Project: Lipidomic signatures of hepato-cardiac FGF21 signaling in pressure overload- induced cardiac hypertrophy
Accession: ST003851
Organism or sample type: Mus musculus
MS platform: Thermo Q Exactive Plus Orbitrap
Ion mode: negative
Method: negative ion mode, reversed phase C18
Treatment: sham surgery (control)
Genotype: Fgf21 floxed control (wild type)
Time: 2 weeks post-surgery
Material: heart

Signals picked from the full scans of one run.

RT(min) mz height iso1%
13.13 965.5764 1.7e5 -
13.13 807.6167 1.6e5 57
13.13 826.6425 1.1e5 -
13.13 842.5929 1.1e5 62
13.13 920.6408 8.3e4 -
13.13 212.9973 8.3e4 -
13.13 503.0155 7.2e4 -
13.15 626.5484 1.5e5 -
13.15 757.6147 1.4e5 -
13.15 834.6350 1.3e5 64
13.15 757.6267 9.2e4 -
13.15 449.0236 8.6e4 -
13.15 886.6398 7.4e4 -
13.15 746.5142 7.2e4 -
13.15 164.8943 6.2e4 -
13.16 790.5405 2.6e5 55
13.16 774.5454 2.3e5 54
13.16 919.5013 1.1e5 45
13.16 160.8915 1.0e5 -
13.16 677.5458 9.1e4 -
13.16 595.0229 6.2e4 -
13.17 790.5981 2.6e5 45
13.17 850.5614 1.8e5 54
13.19 212.9972 8.8e4 -
13.19 215.8454 8.4e4 -
13.22 796.5885 2.6e5 54
13.22 868.6446 1.7e5 41
13.22 854.5929 9.4e4 -
13.22 202.8563 6.3e4 -
13.23 740.5606 2.4e5 60
13.23 816.6132 2.4e5 -
13.23 879.5968 1.6e5 -
13.23 869.6754 1.3e5 47
13.23 681.5261 1.2e5 -
13.23 766.5764 1.1e5 -
13.23 908.6394 7.7e4 70
13.23 230.9879 7.0e4 -
13.23 505.3330 6.7e4 -
13.24 928.5188 2.5e5 51
13.24 673.0514 7.7e4 -
13.24 631.5426 7.2e4 -
13.25 878.5008 2.6e5 72
13.25 901.5114 1.2e5 -
13.25 317.0055 7.6e4 -
13.26 481.3326 2.3e5 33
13.26 633.5579 2.0e5 -
13.26 1263.8309 1.3e5 -
13.26 662.5733 1.3e5 -
13.26 808.5850 1.0e5 -
13.26 349.0136 9.5e4 -
13.26 513.0192 8.3e4 -
13.26 866.6289 8.2e4 -
13.26 555.0293 6.4e4 -
13.28 635.5739 1.9e5 -
13.28 848.6306 1.4e5 -
13.28 834.5306 1.1e5 -
13.28 957.6370 8.7e4 -
13.28 297.1628 8.2e4 -
13.28 367.0204 7.8e4 -
13.28 629.0248 7.3e4 -
13.28 180.9907 6.9e4 -
13.28 523.0224 6.7e4 -
13.28 297.0169 6.6e4 -
13.28 267.0099 6.5e4 -
13.28 351.0455 6.4e4 -
13.29 692.5454 2.8e5 -
13.29 832.5873 1.6e5 49
13.29 262.9951 1.2e5 -
13.29 169.0858 8.1e4 -
13.29 885.6426 7.7e4 -
13.29 599.0352 7.6e4 -
13.29 527.0350 7.0e4 -
13.29 169.0070 6.6e4 -
13.29 445.0320 6.4e4 -
13.31 764.5510 2.6e5 -
13.31 212.9971 9.6e4 -
13.31 397.0111 7.6e4 -
13.31 941.4765 7.4e4 -
13.31 575.0529 6.5e4 -
13.31 195.0065 6.4e4 -
13.32 612.5577 3.0e5 -
13.32 1235.7507 1.2e5 112
13.32 1211.7510 1.0e5 89
13.32 152.9956 9.4e4 -
13.32 161.9124 9.4e4 -
13.32 766.5403 8.1e4 -
13.32 941.5430 7.3e4 -
13.32 724.5718 6.9e4 -
13.32 242.1760 6.9e4 -
13.32 164.9957 6.6e4 -
13.33 212.9101 2.4e5 -
13.33 673.5744 1.4e5 53
13.33 803.6288 1.1e5 -
13.33 910.6555 1.0e5 -
13.33 199.8502 7.5e4 -
13.33 157.8997 7.1e4 -
13.34 259.9010 1.2e5 -
13.34 215.8453 1.1e5 -
13.34 243.9529 9.2e4 -
13.34 202.8564 9.0e4 -
13.34 774.5819 8.8e4 -
13.34 301.9560 7.3e4 -
13.34 256.9063 7.2e4 -
13.34 661.5901 6.5e4 -
13.34 559.0412 6.4e4 -
13.35 830.6100 2.0e5 55
13.35 198.8635 1.8e5 -
13.35 732.5563 1.3e5 49
13.35 851.4744 1.1e5 -
13.35 712.5663 1.0e5 -
13.35 212.9972 9.4e4 -
13.35 603.0474 6.6e4 -
13.35 274.9960 6.5e4 -
13.37 259.0011 1.8e5 -
13.37 265.0107 1.0e5 -
13.37 219.8322 8.7e4 -
13.37 929.5219 8.6e4 -
13.37 872.5803 8.5e4 -
13.37 880.5176 7.9e4 -
13.38 953.5220 1.7e5 81
13.38 905.5209 1.2e5 -
13.38 245.0041 7.1e4 -
13.38 481.0130 6.9e4 -
13.38 967.5585 6.2e4 -
13.40 820.5879 2.4e5 50
13.40 872.6849 2.3e5 -
13.40 877.4903 1.3e5 -
13.40 986.6621 1.1e5 -
13.40 872.6394 1.1e5 54
13.41 894.6610 2.5e5 57
13.41 819.6610 2.2e5 43
13.41 640.5449 2.1e5 -
13.41 718.5615 2.0e5 48
13.41 828.4863 1.5e5 50
13.41 762.6029 8.5e4 -
13.41 876.4914 7.3e4 -
13.41 297.1628 6.4e4 -
13.43 960.6710 2.0e5 84
13.43 565.0489 8.5e4 -
13.43 597.0185 6.5e4 -
13.44 878.5019 2.5e5 51
13.44 927.5059 2.4e5 57
13.44 289.0118 7.4e4 -
13.46 704.5610 3.0e5 43
13.46 847.6480 2.5e5 -
13.46 874.6660 2.4e5 49
13.46 1005.6066 2.3e5 -
13.46 934.6558 2.2e5 67
13.46 925.6635 2.1e5 59
13.46 781.5848 1.5e5 -
13.46 583.5335 6.8e4 -
13.46 230.9873 6.6e4 -
13.47 990.7104 2.7e5 62
13.47 822.6036 1.4e5 47
13.47 595.0401 8.2e4 -
13.47 409.0310 7.2e4 -
13.47 677.5455 7.2e4 -
13.47 331.0029 6.5e4 -
13.47 190.8874 6.2e4 -
13.48 1199.7915 1.5e5 -
13.50 537.0178 9.9e4 -
13.50 513.0361 6.8e4 -
13.51 220.8867 2.4e5 -
13.51 863.6864 2.3e5 67
13.51 870.6608 2.0e5 -
13.51 229.0090 1.1e5 -
13.51 183.0064 9.0e4 -
13.51 159.0650 7.2e4 -
13.51 573.0373 6.6e4 -
13.52 447.0277 1.2e5 -
13.52 212.9968 1.1e5 -
13.52 459.3272 7.1e4 -
13.52 473.0048 7.0e4 -
13.52 605.0435 6.3e4 -
13.53 1188.7551 2.6e5 48
13.53 355.0203 1.7e5 -
13.53 192.9279 1.7e5 -
13.53 241.0103 1.6e5 -
13.53 200.9972 1.3e5 -
13.53 1048.7393 1.1e5 86
13.53 162.9976 1.0e5 -
13.53 340.8600 9.4e4 -
13.53 431.0160 9.2e4 -
13.53 204.9886 9.0e4 -
13.53 257.0052 8.8e4 -
13.53 525.0556 8.1e4 -
13.53 255.0262 7.5e4 -
13.54 743.4572 1.9e5 -
13.54 686.5769 1.8e5 -
13.54 351.0092 1.2e5 -
13.54 180.9907 7.6e4 -
13.54 609.0384 7.3e4 -
13.54 830.5022 7.2e4 -
13.54 445.0120 7.1e4 -
13.54 381.0199 6.9e4 -
13.54 629.0615 6.9e4 -
13.54 639.0291 6.6e4 -
13.54 351.0455 6.3e4 -
13.54 626.5482 6.2e4 -
13.55 1009.5694 1.1e5 57
